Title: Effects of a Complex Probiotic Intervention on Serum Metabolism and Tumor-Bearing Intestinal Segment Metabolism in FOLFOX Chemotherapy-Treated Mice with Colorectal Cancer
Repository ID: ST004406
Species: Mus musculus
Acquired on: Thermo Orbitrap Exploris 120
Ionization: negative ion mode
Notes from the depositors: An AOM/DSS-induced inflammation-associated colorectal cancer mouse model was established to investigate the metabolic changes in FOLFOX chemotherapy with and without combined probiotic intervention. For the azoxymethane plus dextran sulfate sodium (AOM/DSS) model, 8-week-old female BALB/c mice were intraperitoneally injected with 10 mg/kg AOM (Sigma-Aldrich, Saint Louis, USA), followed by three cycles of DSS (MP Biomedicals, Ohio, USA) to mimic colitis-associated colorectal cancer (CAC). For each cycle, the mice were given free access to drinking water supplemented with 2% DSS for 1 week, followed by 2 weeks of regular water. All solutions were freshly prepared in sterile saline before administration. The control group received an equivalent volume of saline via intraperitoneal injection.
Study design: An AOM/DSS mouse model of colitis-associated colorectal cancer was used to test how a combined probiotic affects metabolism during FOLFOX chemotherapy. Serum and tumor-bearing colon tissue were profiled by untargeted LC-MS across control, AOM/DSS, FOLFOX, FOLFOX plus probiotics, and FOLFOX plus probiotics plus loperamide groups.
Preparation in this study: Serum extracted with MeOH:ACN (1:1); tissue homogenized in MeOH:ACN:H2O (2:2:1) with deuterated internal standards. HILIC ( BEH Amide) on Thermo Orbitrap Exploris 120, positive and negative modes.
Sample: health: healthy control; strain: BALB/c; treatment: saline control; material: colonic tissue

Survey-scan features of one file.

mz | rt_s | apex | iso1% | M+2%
343.991 | 30 | 5.8e5 | - | -
406.114 | 30 | 5.2e5 | - | -
591.007 | 30 | 5.2e5 | - | -
937.524 | 30 | 5.1e5 | - | -
330.996 | 30 | 4.9e5 | - | -
251.999 | 30 | 4.9e5 | - | -
912.521 | 30 | 4.8e5 | - | -
309.986 | 30 | 4.6e5 | - | -
948.578 | 30 | 4.5e5 | 51 | -
262.983 | 30 | 4.2e5 | - | -
239.016 | 30 | 4.1e5 | - | -
623.281 | 30 | 3.2e5 | - | -
330.014 | 30 | 2.8e5 | - | -
664.271 | 30 | 2.5e5 | - | -
557.258 | 30 | 2.4e5 | - | -
515.224 | 30 | 2.2e5 | - | -
216.944 | 30 | 2.2e5 | - | -
515.193 | 30 | 1.9e5 | - | -
349.200 | 30 | 8.0e5 | - | -
387.192 | 30 | 5.4e5 | - | -
525.232 | 30 | 4.6e5 | - | -
214.995 | 30 | 4.3e5 | - | -
143.991 | 30 | 4.2e5 | - | -
501.947 | 30 | 3.7e5 | - | -
217.970 | 30 | 3.0e5 | - | -
956.545 | 30 | 3.0e5 | - | -
946.564 | 30 | 2.6e5 | - | -
563.209 | 30 | 2.6e5 | - | -
116.071 | 30 | 2.3e5 | - | -
433.219 | 30 | 2.2e5 | - | -
296.007 | 31 | 1.5e6 | - | -
168.102 | 31 | 1.3e6 | - | -
904.561 | 31 | 1.2e6 | 52 | -
106.041 | 31 | 9.4e5 | - | -
538.081 | 31 | 9.2e5 | - | -
175.024 | 31 | 7.3e5 | - | -
201.025 | 31 | 6.3e5 | - | -
217.002 | 31 | 5.9e5 | - | -
381.263 | 31 | 5.8e5 | - | -
412.195 | 31 | 4.8e5 | - | -
413.162 | 31 | 3.8e5 | - | -
146.024 | 31 | 2.2e5 | - | -
151.006 | 31 | 1.7e5 | - | -
232.027 | 31 | 1.6e5 | - | -
207.050 | 32 | 6.5e5 | - | -
185.117 | 32 | 5.9e5 | - | -
315.253 | 32 | 3.8e5 | - | -
175.097 | 32 | 2.1e5 | - | -
114.055 | 32 | 2.1e5 | - | -
115.076 | 32 | 1.8e6 | - | -
147.029 | 32 | 1.5e6 | - | -
187.133 | 32 | 5.9e5 | - | -
440.227 | 32 | 5.2e5 | - | -
381.030 | 32 | 3.2e5 | - | -
475.199 | 33 | 1.4e6 | 23 | -
248.079 | 33 | 1.2e6 | 33 | -
391.211 | 33 | 7.7e5 | - | -
302.061 | 33 | 6.6e5 | - | -
226.995 | 33 | 6.6e5 | - | -
193.022 | 33 | 6.4e5 | - | -
970.561 | 33 | 5.9e5 | - | -
399.182 | 33 | 5.6e5 | - | -
228.008 | 33 | 2.4e5 | - | -
543.241 | 33 | 2.1e5 | - | -
206.012 | 33 | 2.1e5 | - | -
458.219 | 33 | 2.0e5 | - | -
918.592 | 34 | 1.2e6 | 57 | -
998.593 | 34 | 7.3e5 | 53 | 22
255.122 | 34 | 5.4e5 | - | -
962.538 | 34 | 4.3e5 | 60 | -
996.577 | 34 | 4.3e5 | - | -
964.552 | 34 | 3.8e5 | - | -
982.598 | 34 | 3.2e5 | - | -
209.030 | 34 | 3.1e5 | - | -
966.572 | 34 | 1.8e5 | - | -
275.033 | 34 | 1.7e5 | - | -
241.045 | 34 | 1.6e5 | - | -
276.028 | 34 | 1.5e5 | - | -
101.024 | 34 | 1.2e6 | - | -
850.594 | 34 | 1.1e6 | 41 | -
871.574 | 34 | 9.2e5 | 61 | -
145.086 | 34 | 8.8e5 | - | -
82.946 | 34 | 7.5e5 | - | -
916.577 | 34 | 6.9e5 | 52 | -
848.578 | 34 | 6.3e5 | 55 | -
80.278 | 34 | 5.2e5 | - | -
490.291 | 34 | 4.9e5 | - | -
800.554 | 34 | 4.5e5 | - | -
936.520 | 34 | 4.4e5 | - | -
855.585 | 34 | 3.9e5 | - | -
802.569 | 34 | 3.8e5 | - | -
132.074 | 34 | 3.4e5 | - | -
356.102 | 34 | 2.8e5 | - | -
187.097 | 34 | 2.7e5 | - | -
502.291 | 34 | 2.6e5 | - | -
827.554 | 34 | 2.5e5 | - | -
852.609 | 35 | 1.6e6 | 50 | -
894.623 | 35 | 8.9e5 | 52 | -
896.637 | 35 | 7.1e5 | - | -
890.590 | 35 | 6.6e5 | - | -
